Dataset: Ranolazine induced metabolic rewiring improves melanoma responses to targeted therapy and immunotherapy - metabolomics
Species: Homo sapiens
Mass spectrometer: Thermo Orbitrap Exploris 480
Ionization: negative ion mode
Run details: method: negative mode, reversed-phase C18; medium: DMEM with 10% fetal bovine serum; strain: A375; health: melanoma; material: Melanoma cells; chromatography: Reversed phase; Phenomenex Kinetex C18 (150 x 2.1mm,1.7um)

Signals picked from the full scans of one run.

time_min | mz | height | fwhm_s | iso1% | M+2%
1.97 | 483.259 | 5.9e4 | 3 | - | -
1.97 | 342.200 | 5.0e4 | 5 | - | -
1.97 | 359.171 | 5.3e5 | 7 | 21 | -
1.97 | 160.936 | 3.7e5 | 7 | - | -
1.97 | 171.139 | 2.3e5 | 33 | - | -
1.97 | 106.041 | 1.9e5 | 1 | - | -
1.97 | 287.186 | 1.8e5 | 3 | - | -
1.97 | 401.218 | 1.8e5 | 4 | - | -
1.97 | 375.276 | 1.5e5 | 11 | - | -
1.97 | 159.939 | 1.1e5 | 8 | - | -
1.97 | 413.182 | 1.0e5 | 5 | - | -
1.97 | 469.283 | 8.9e4 | 4 | - | -
1.97 | 390.276 | 7.2e4 | 4 | - | -
1.97 | 361.278 | 5.8e4 | 3 | - | -
1.97 | 403.306 | 2.6e5 | 6 | - | -
1.97 | 150.002 | 1.9e5 | 3 | - | -
1.97 | 405.213 | 1.2e5 | 4 | - | -
1.97 | 772.513 | 9.7e4 | 3 | - | -
1.97 | 485.239 | 6.1e4 | 3 | - | -
1.97 | 259.155 | 5.8e4 | 3 | - | -
1.98 | 393.172 | 5.4e5 | 3 | 18 | -
1.98 | 401.182 | 2.4e5 | 4 | - | -
1.98 | 271.155 | 2.1e5 | 3 | - | -
1.98 | 371.171 | 2.0e5 | 9 | - | -
1.98 | 337.184 | 1.4e5 | 2 | - | -
1.98 | 461.159 | 1.2e5 | 3 | - | -
1.98 | 585.305 | 1.1e5 | 1 | - | -
1.98 | 473.239 | 1.0e5 | 6 | - | -
1.98 | 123.902 | 9.9e4 | 7 | - | -
1.98 | 459.260 | 9.8e4 | 4 | - | -
1.98 | 688.492 | 8.2e4 | 4 | - | -
1.98 | 357.228 | 7.6e4 | 4 | - | -
1.98 | 389.182 | 3.8e5 | 2 | 20 | -
1.98 | 299.114 | 3.3e5 | 3 | - | -
1.98 | 421.227 | 3.2e5 | 1 | - | -
1.98 | 415.198 | 2.5e5 | 3 | 31 | -
1.98 | 554.346 | 2.2e5 | 2 | - | -
1.98 | 602.327 | 1.7e5 | 2 | - | -
1.98 | 305.216 | 1.6e5 | 2 | - | -
1.98 | 410.162 | 1.4e5 | 2 | - | -
1.98 | 383.143 | 1.3e5 | 1 | - | -
1.98 | 256.192 | 1.0e5 | 1 | - | -
1.98 | 839.563 | 8.8e4 | 3 | - | -
1.98 | 201.906 | 8.8e4 | 4 | - | -
1.98 | 435.278 | 8.4e4 | 3 | - | -
1.98 | 369.192 | 8.3e4 | 6 | - | -
1.98 | 412.170 | 7.7e4 | 2 | - | -
1.98 | 284.103 | 6.2e4 | 7 | - | -
1.98 | 489.270 | 5.6e4 | 2 | - | -
1.99 | 433.208 | 3.8e5 | 2 | 17 | -
1.99 | 329.197 | 3.2e5 | 2 | 23 | -
1.99 | 419.192 | 2.2e5 | 2 | - | -
1.99 | 323.190 | 1.8e5 | 2 | - | -
1.99 | 333.192 | 1.2e5 | 5 | - | -
1.99 | 863.565 | 9.9e4 | 5 | - | -
1.99 | 719.535 | 9.7e4 | 4 | - | -
1.99 | 441.213 | 8.0e4 | 2 | - | -
1.99 | 540.331 | 8.0e4 | 1 | - | -
1.99 | 477.271 | 7.5e4 | 1 | - | -
1.99 | 404.310 | 6.3e4 | 4 | - | -
1.99 | 441.253 | 3.7e5 | 2 | 28 | -
1.99 | 509.289 | 3.6e5 | 2 | - | -
1.99 | 433.151 | 3.6e5 | 2 | - | -
1.99 | 255.160 | 2.7e5 | 5 | - | -
1.99 | 341.174 | 2.3e5 | 4 | - | -
1.99 | 169.087 | 2.1e5 | 6 | - | -
1.99 | 419.135 | 2.1e5 | 2 | - | -
1.99 | 418.326 | 1.7e5 | 7 | - | -
1.99 | 306.197 | 1.3e5 | 2 | - | -
1.99 | 399.202 | 1.3e5 | 6 | - | -
1.99 | 784.514 | 1.2e5 | 3 | - | -
1.99 | 419.283 | 1.2e5 | 7 | - | -
1.99 | 741.527 | 1.1e5 | 2 | - | -
1.99 | 520.394 | 1.1e5 | 4 | - | -
1.99 | 373.129 | 1.1e5 | 2 | - | -
1.99 | 655.385 | 1.0e5 | 4 | - | -
1.99 | 832.513 | 9.2e4 | 4 | - | -
1.99 | 421.299 | 8.8e4 | 4 | - | -
1.99 | 858.526 | 8.4e4 | 3 | - | -
1.99 | 367.262 | 7.9e4 | 4 | - | -
1.99 | 197.082 | 7.0e4 | 4 | - | -
1.99 | 345.228 | 6.9e4 | 5 | - | -
2.00 | 365.265 | 2.8e5 | 4 | - | -
2.00 | 306.201 | 2.3e5 | 2 | - | -
2.00 | 377.290 | 2.3e5 | 4 | - | -
2.00 | 485.279 | 2.1e5 | 1 | - | -
2.00 | 377.299 | 1.8e5 | 4 | - | -
2.00 | 331.213 | 1.5e5 | 2 | - | -
2.00 | 329.288 | 1.4e5 | 4 | - | -
2.00 | 759.501 | 1.0e5 | 4 | - | -
2.00 | 762.522 | 1.0e5 | 2 | - | -
2.00 | 445.372 | 9.3e4 | 6 | - | -
2.00 | 534.409 | 7.8e4 | 3 | - | -
2.00 | 87.617 | 7.3e4 | 3 | - | -
2.00 | 389.326 | 6.9e4 | 3 | - | -
2.00 | 739.512 | 6.8e4 | 2 | - | -
2.00 | 323.150 | 6.4e4 | 2 | - | -
2.00 | 215.165 | 6.4e5 | 3 | - | -
2.00 | 134.895 | 6.3e5 | 1 | - | -
2.00 | 177.092 | 4.2e5 | 2 | - | -
2.00 | 352.207 | 4.2e5 | 3 | - | -
2.00 | 375.166 | 3.8e5 | 4 | - | -
2.00 | 391.289 | 2.0e5 | 5 | - | -
2.00 | 397.255 | 1.3e5 | 3 | - | -
2.00 | 269.176 | 9.2e4 | 5 | - | -
2.01 | 388.253 | 4.5e5 | 1 | - | -
2.01 | 683.326 | 3.5e5 | 1 | - | -
2.01 | 418.174 | 6.7e5 | 2 | - | -
2.01 | 299.186 | 6.1e5 | 2 | - | -
2.01 | 104.288 | 5.6e5 | 2 | - | -
2.01 | 415.234 | 5.5e5 | 2 | - | -
2.01 | 66.591 | 5.2e5 | 1 | - | -
2.01 | 104.540 | 5.0e5 | 1 | - | -
2.01 | 443.196 | 4.2e5 | 15 | - | -
2.01 | 173.046 | 2.2e5 | 4 | - | -
2.01 | 100.786 | 6.8e5 | 2 | - | -
2.01 | 277.145 | 4.6e5 | 1 | - | -
2.01 | 740.524 | 4.4e5 | 2 | - | -
2.01 | 145.051 | 3.8e5 | 2 | - | -
2.02 | 751.910 | 6.5e5 | 2 | 102 | -
2.02 | 729.386 | 5.2e5 | 2 | - | -
2.02 | 327.265 | 4.5e5 | 1 | - | -
2.02 | 774.902 | 4.4e5 | 2 | - | -
2.02 | 353.216 | 4.2e5 | 2 | - | -
2.02 | 790.539 | 4.2e5 | 2 | 65 | -
2.02 | 367.161 | 3.9e5 | 3 | - | -
2.02 | 366.163 | 3.4e5 | 4 | - | -
2.02 | 185.155 | 2.5e5 | 3 | - | -
2.02 | 114.934 | 5.0e5 | 3 | - | -
2.02 | 738.508 | 3.6e5 | 2 | - | -
2.02 | 285.171 | 2.9e5 | 4 | - | -
2.02 | 501.250 | 2.7e5 | 2 | - | -
2.02 | 733.550 | 2.2e5 | 12 | - | -
2.03 | 366.221 | 4.7e5 | 6 | - | -
2.03 | 930.475 | 2.9e5 | 2 | - | -
2.03 | 467.231 | 2.3e5 | 3 | - | -
2.03 | 351.221 | 6.9e5 | 1 | - | -
2.03 | 397.114 | 4.5e5 | 2 | - | -
2.03 | 270.207 | 4.3e5 | 1 | - | -
2.03 | 762.521 | 2.2e5 | 1 | - | -
2.03 | 497.129 | 2.0e5 | 3 | - | -
2.04 | 445.239 | 6.2e5 | 3 | 30 | -
2.04 | 421.148 | 5.7e5 | 3 | - | -
2.04 | 390.269 | 5.1e5 | 1 | - | -
2.04 | 118.927 | 2.8e5 | 1 | - | -
2.04 | 101.024 | 2.6e5 | 9 | - | -
2.04 | 219.088 | 2.2e5 | 1 | - | -
2.04 | 456.263 | 1.9e5 | 2 | - | -
2.04 | 957.510 | 1.5e5 | 3 | - | -
2.04 | 106.041 | 3.2e5 | 1 | - | -
2.04 | 115.076 | 1.7e5 | 4 | - | -
2.05 | 489.278 | 4.6e5 | 1 | 28 | -
2.05 | 395.247 | 2.7e5 | 1 | - | -
2.05 | 146.966 | 2.5e5 | 4 | - | -
2.05 | 142.020 | 1.8e5 | 8 | - | -
2.05 | 345.192 | 1.2e5 | 2 | - | -
2.05 | 132.900 | 1.1e5 | 2 | - | -
2.05 | 812.545 | 4.9e5 | 11 | - | -
2.05 | 447.173 | 2.2e5 | 4 | - | -
2.05 | 269.176 | 1.7e5 | 3 | - | -
2.05 | 329.197 | 1.6e5 | 2 | - | -
2.05 | 297.047 | 1.5e5 | 1 | - | -
2.05 | 399.239 | 1.1e5 | 2 | - | -
2.05 | 459.224 | 1.1e5 | 4 | - | -
2.06 | 401.302 | 4.7e5 | 2 | - | -
2.06 | 736.892 | 1.8e5 | 1 | - | -
2.06 | 365.088 | 1.8e5 | 1 | - | -
2.06 | 401.218 | 1.5e5 | 3 | - | -
2.06 | 351.072 | 1.5e5 | 1 | - | -
2.06 | 365.237 | 1.2e5 | 1 | - | -
2.06 | 387.287 | 1.2e5 | 2 | - | -
2.06 | 415.198 | 9.8e4 | 2 | - | -
2.06 | 97.041 | 9.1e4 | 5 | - | -
2.06 | 347.208 | 8.6e4 | 1 | - | -
2.06 | 407.193 | 8.4e4 | 1 | - | -
2.06 | 197.061 | 6.4e4 | 1 | - | -
2.06 | 215.051 | 6.7e5 | 2 | - | -
2.06 | 291.160 | 2.1e5 | 2 | - | -
2.06 | 445.296 | 1.3e5 | 1 | - | -
2.06 | 431.229 | 1.2e5 | 3 | - | -
2.06 | 102.957 | 1.0e5 | 5 | - | -
2.06 | 271.155 | 7.7e4 | 2 | - | -
2.06 | 129.976 | 7.0e4 | 4 | - | -
2.06 | 767.542 | 6.6e4 | 2 | - | -
2.06 | 385.171 | 6.3e4 | 4 | - | -
2.06 | 482.255 | 4.5e5 | 6 | 56 | -
2.06 | 421.263 | 1.6e5 | 9 | - | -
2.06 | 571.312 | 1.4e5 | 2 | - | -
2.06 | 296.187 | 1.4e5 | 1 | - | -
2.06 | 98.025 | 1.3e5 | 3 | - | -
2.06 | 387.202 | 1.2e5 | 3 | - | -
2.06 | 113.024 | 8.8e4 | 7 | - | -
2.06 | 195.139 | 8.1e4 | 1 | - | -
2.06 | 641.090 | 8.1e4 | 2 | - | -
2.06 | 257.103 | 7.4e4 | 2 | - | -
2.06 | 347.094 | 7.1e4 | 4 | - | -
2.06 | 243.124 | 6.6e4 | 2 | - | -
2.06 | 419.247 | 6.0e4 | 2 | - | -
2.06 | 405.177 | 5.8e4 | 1 | - | -
2.07 | 229.181 | 3.7e5 | 2 | - | -
2.07 | 481.247 | 2.7e5 | 2 | 41 | -
2.07 | 540.331 | 1.4e5 | 3 | - | -
2.07 | 297.244 | 1.3e5 | 3 | - | -
2.07 | 229.145 | 1.1e5 | 9 | - | -
2.07 | 783.500 | 1.1e5 | 7 | - | -
2.07 | 858.527 | 9.7e4 | 5 | 63 | -
2.07 | 315.145 | 9.7e4 | 2 | - | -
2.07 | 95.025 | 7.8e4 | 2 | - | -
2.07 | 339.218 | 6.4e4 | 2 | - | -
2.07 | 480.310 | 4.9e5 | 5 | 31 | -
2.07 | 349.242 | 4.4e5 | 1 | - | -
2.07 | 958.517 | 4.0e5 | 4 | - | -
2.07 | 554.346 | 3.5e5 | 4 | 31 | -
2.07 | 375.239 | 2.5e5 | 2 | - | -
2.07 | 315.218 | 1.6e5 | 2 | - | -
2.07 | 411.240 | 1.4e5 | 1 | - | -
2.07 | 289.087 | 1.3e5 | 1 | - | -
2.07 | 822.529 | 1.3e5 | 10 | - | -
2.07 | 97.328 | 8.5e4 | 2 | - | -
2.07 | 343.249 | 6.8e4 | 3 | - | -
2.08 | 237.150 | 1.5e5 | 2 | - | -
2.08 | 193.087 | 1.5e5 | 1 | - | -
2.08 | 119.035 | 1.2e5 | 16 | - | -
2.08 | 225.150 | 1.2e5 | 3 | - | -
2.08 | 211.095 | 1.0e5 | 1 | - | -
2.08 | 409.263 | 8.3e4 | 3 | - | -
2.08 | 313.165 | 7.1e4 | 5 | - | -
2.08 | 308.198 | 5.1e4 | 2 | - | -
2.08 | 445.150 | 3.3e5 | 2 | 31 | -
2.08 | 277.145 | 1.8e5 | 1 | - | -
2.08 | 431.135 | 1.5e5 | 2 | - | -
2.08 | 462.257 | 1.5e5 | 2 | 60 | -
2.08 | 281.176 | 1.5e5 | 2 | - | -
2.08 | 226.181 | 1.0e5 | 2 | - | -
2.08 | 286.202 | 1.0e5 | 1 | - | -
2.08 | 117.056 | 8.8e4 | 2 | - | -
2.08 | 214.153 | 8.0e4 | 3 | - | -
2.08 | 99.020 | 6.9e4 | 9 | - | -
2.09 | 473.403 | 3.2e5 | 2 | 26 | -
2.09 | 813.549 | 2.8e5 | 7 | - | -
2.09 | 582.378 | 1.3e5 | 5 | - | -
2.09 | 373.223 | 1.0e5 | 8 | - | -
2.09 | 762.539 | 8.8e4 | 4 | - | -
2.09 | 443.265 | 7.8e4 | 2 | - | -
2.09 | 413.255 | 6.2e4 | 2 | - | -
2.09 | 240.059 | 5.8e5 | 2 | - | -
2.09 | 959.019 | 3.8e5 | 5 | 43 | -
2.09 | 585.328 | 3.8e5 | 2 | 30 | -
2.09 | 224.028 | 2.1e5 | 1 | - | -
2.09 | 225.025 | 1.2e5 | 1 | - | -
2.09 | 431.170 | 1.2e5 | 1 | - | -
2.09 | 97.328 | 1.0e5 | 2 | - | -
2.09 | 816.576 | 9.3e4 | 5 | - | -
2.09 | 327.254 | 9.1e4 | 1 | - | -
2.09 | 728.524 | 7.6e4 | 5 | - | -
2.09 | 269.139 | 6.6e4 | 4 | - | -
2.09 | 798.529 | 6.5e4 | 5 | - | -
2.10 | 271.192 | 6.1e5 | 2 | 14 | -
2.10 | 720.897 | 2.5e5 | 2 | 60 | -
2.10 | 361.223 | 2.5e5 | 4 | - | -
2.10 | 959.521 | 2.1e5 | 5 | 78 | -
2.10 | 445.186 | 1.5e5 | 1 | - | -
2.10 | 459.166 | 1.5e5 | 2 | - | -
2.10 | 347.207 | 1.5e5 | 1 | - | -
2.10 | 449.312 | 1.4e5 | 2 | - | -
2.10 | 301.202 | 1.3e5 | 4 | - | -
2.10 | 641.370 | 1.3e5 | 8 | - | -
2.10 | 421.057 | 1.2e5 | 1 | - | -
2.10 | 951.511 | 7.8e4 | 3 | - | -
2.10 | 237.098 | 6.8e4 | 5 | - | -
2.10 | 832.513 | 1.9e5 | 7 | - | -
2.10 | 761.534 | 1.7e5 | 5 | - | -
2.10 | 155.071 | 7.4e4 | 2 | - | -
2.10 | 283.192 | 5.9e5 | 2 | - | -
2.10 | 284.268 | 3.8e5 | 24 | - | -
2.10 | 403.252 | 3.2e5 | 11 | - | -
2.10 | 357.228 | 3.0e5 | 4 | 24 | -
2.10 | 357.247 | 2.9e5 | 17 | - | -
2.10 | 782.497 | 2.0e5 | 7 | - | -
2.10 | 772.512 | 1.5e5 | 6 | - | -
2.10 | 259.137 | 1.3e5 | 1 | - | -
2.10 | 359.244 | 1.2e5 | 2 | - | -
2.10 | 641.091 | 1.1e5 | 8 | - | -
2.10 | 331.213 | 1.1e5 | 2 | - | -
2.10 | 84.502 | 9.5e4 | 8 | - | -
2.10 | 759.566 | 8.6e4 | 4 | - | -
2.10 | 241.108 | 5.9e4 | 2 | - | -
2.10 | 315.254 | 5.8e4 | 2 | - | -
2.11 | 758.498 | 5.7e5 | 10 | 41 | -
2.11 | 732.482 | 3.3e5 | 8 | - | -
2.11 | 655.385 | 2.4e5 | 8 | 47 | -
2.11 | 343.231 | 1.0e5 | 11 | - | -
2.11 | 384.175 | 9.9e4 | 11 | - | -
2.11 | 470.286 | 8.8e4 | 2 | - | -
2.11 | 155.108 | 8.3e4 | 5 | - | -
2.11 | 824.545 | 8.1e4 | 9 | - | -
2.11 | 269.249 | 6.0e4 | 1 | - | -
2.11 | 848.544 | 5.3e4 | 3 | - | -
2.11 | 808.513 | 4.4e5 | 10 | - | -
2.11 | 784.514 | 3.3e5 | 9 | 48 | -
2.11 | 163.076 | 1.1e5 | 2 | - | -
2.11 | 126.965 | 9.8e4 | 7 | - | -
2.11 | 447.224 | 7.3e4 | 2 | - | -
2.12 | 285.207 | 7.3e5 | 2 | - | -
2.12 | 377.273 | 1.2e5 | 3 | - | -
2.12 | 191.108 | 1.1e5 | 2 | - | -
2.12 | 404.255 | 8.6e4 | 4 | - | -
2.12 | 299.259 | 7.1e4 | 7 | - | -
2.12 | 750.535 | 7.1e4 | 4 | - | -
2.12 | 578.346 | 6.4e4 | 3 | - | -
2.12 | 92.950 | 5.6e4 | 6 | - | -
2.12 | 389.274 | 5.8e5 | 14 | 21 | -
2.12 | 357.123 | 5.1e5 | 10 | - | -
2.12 | 811.532 | 5.1e5 | 11 | - | -
2.12 | 371.138 | 4.3e5 | 12 | - | -
2.12 | 774.528 | 3.8e5 | 11 | - | -
2.12 | 419.283 | 2.4e5 | 11 | - | -
2.12 | 421.299 | 2.3e5 | 14 | - | -
2.12 | 389.255 | 2.3e5 | 2 | - | -
2.12 | 435.278 | 1.7e5 | 12 | - | -
2.12 | 375.309 | 1.6e5 | 5 | - | -
2.12 | 580.362 | 1.6e5 | 7 | - | -
2.12 | 305.176 | 1.3e5 | 2 | - | -
2.12 | 399.239 | 1.2e5 | 2 | - | -
2.12 | 389.237 | 1.2e5 | 10 | - | -
2.12 | 422.258 | 1.1e5 | 8 | - | -
2.12 | 223.134 | 1.1e5 | 3 | - | -
2.12 | 813.472 | 1.0e5 | 5 | - | -
2.12 | 861.549 | 8.4e4 | 6 | - | -
2.12 | 185.082 | 7.9e4 | 4 | - | -
2.12 | 245.103 | 7.8e4 | 5 | - | -
2.12 | 385.223 | 7.8e4 | 2 | - | -
2.12 | 340.203 | 7.5e4 | 2 | - | -
2.12 | 345.283 | 7.1e4 | 3 | - | -
2.12 | 561.438 | 6.8e4 | 2 | - | -
2.12 | 131.035 | 6.3e4 | 2 | - | -
2.12 | 317.161 | 6.3e4 | 4 | - | -
2.12 | 399.275 | 6.1e4 | 2 | - | -
2.13 | 287.223 | 2.3e5 | 3 | - | -
2.13 | 287.187 | 1.1e5 | 1 | - | -
2.13 | 503.163 | 1.1e5 | 10 | - | -
2.13 | 295.228 | 9.8e4 | 3 | - | -
2.13 | 418.271 | 8.8e4 | 11 | - | -
2.13 | 800.545 | 8.8e4 | 7 | - | -
2.13 | 369.265 | 8.3e4 | 4 | - | -
2.13 | 175.080 | 7.7e4 | 5 | - | -
2.13 | 642.373 | 5.8e4 | 3 | - | -
2.13 | 459.260 | 4.5e5 | 2 | - | -
2.13 | 352.202 | 4.0e5 | 15 | - | -
2.13 | 341.233 | 3.3e5 | 2 | 26 | -
2.13 | 757.915 | 2.9e5 | 5 | 84 | -
2.13 | 195.139 | 2.7e5 | 1 | - | -
2.13 | 378.294 | 2.0e5 | 13 | - | -
2.13 | 833.517 | 1.2e5 | 7 | - | -
2.13 | 821.517 | 7.6e4 | 5 | - | -
2.13 | 257.139 | 5.3e4 | 2 | - | -
2.14 | 383.175 | 6.6e5 | 14 | - | -
2.14 | 412.171 | 2.7e5 | 6 | - | -
2.14 | 97.328 | 1.6e5 | 4 | - | -
2.14 | 371.084 | 1.2e5 | 6 | - | -
2.14 | 281.249 | 1.0e5 | 17 | - | -
2.14 | 796.513 | 9.6e4 | 11 | - | -
2.14 | 341.252 | 7.5e4 | 6 | - | -
2.14 | 752.523 | 7.4e4 | 6 | - | -
2.14 | 309.280 | 7.1e4 | 4 | - | -
2.14 | 842.592 | 6.9e4 | 4 | - | -
2.14 | 856.511 | 5.9e4 | 2 | - | -
2.14 | 219.103 | 2.9e5 | 1 | - | -
2.14 | 442.329 | 2.4e5 | 1 | - | -
2.14 | 405.268 | 2.3e5 | 8 | - | -
2.14 | 297.207 | 2.0e5 | 2 | - | -
2.14 | 557.460 | 1.4e5 | 1 | - | -
2.14 | 243.160 | 1.1e5 | 7 | - | -
2.14 | 492.346 | 1.1e5 | 7 | - | -
2.14 | 489.147 | 1.1e5 | 11 | - | -
2.14 | 207.139 | 9.8e4 | 3 | - | -
2.14 | 677.449 | 8.4e4 | 3 | - | -
2.14 | 180.034 | 8.4e4 | 5 | - | -
2.14 | 760.946 | 7.1e4 | 2 | 89 | -
2.15 | 428.313 | 2.2e5 | 1 | - | -
2.15 | 382.308 | 1.6e5 | 1 | - | -
2.15 | 758.919 | 1.3e5 | 5 | - | -
2.15 | 191.108 | 1.1e5 | 1 | - | -
2.15 | 689.496 | 8.2e4 | 7 | - | -
2.15 | 355.107 | 7.7e4 | 3 | - | -
2.15 | 473.218 | 4.6e5 | 2 | 42 | -
2.15 | 421.106 | 3.3e5 | 1 | - | -
2.15 | 375.239 | 3.2e5 | 2 | - | -
2.15 | 313.202 | 1.9e5 | 3 | - | -
2.15 | 459.203 | 1.7e5 | 1 | - | -
2.15 | 169.123 | 1.5e5 | 4 | - | -
2.15 | 404.151 | 1.2e5 | 2 | - | -
2.15 | 315.218 | 1.2e5 | 1 | - | -
2.15 | 242.176 | 7.3e4 | 3 | - | -
2.15 | 384.178 | 6.3e4 | 4 | - | -
2.15 | 257.103 | 6.3e4 | 4 | - | -
2.15 | 427.201 | 6.1e4 | 2 | - | -
2.15 | 299.223 | 3.3e5 | 2 | 25 | -
2.15 | 339.236 | 2.6e5 | 17 | - | -
2.15 | 407.283 | 1.8e5 | 11 | - | -
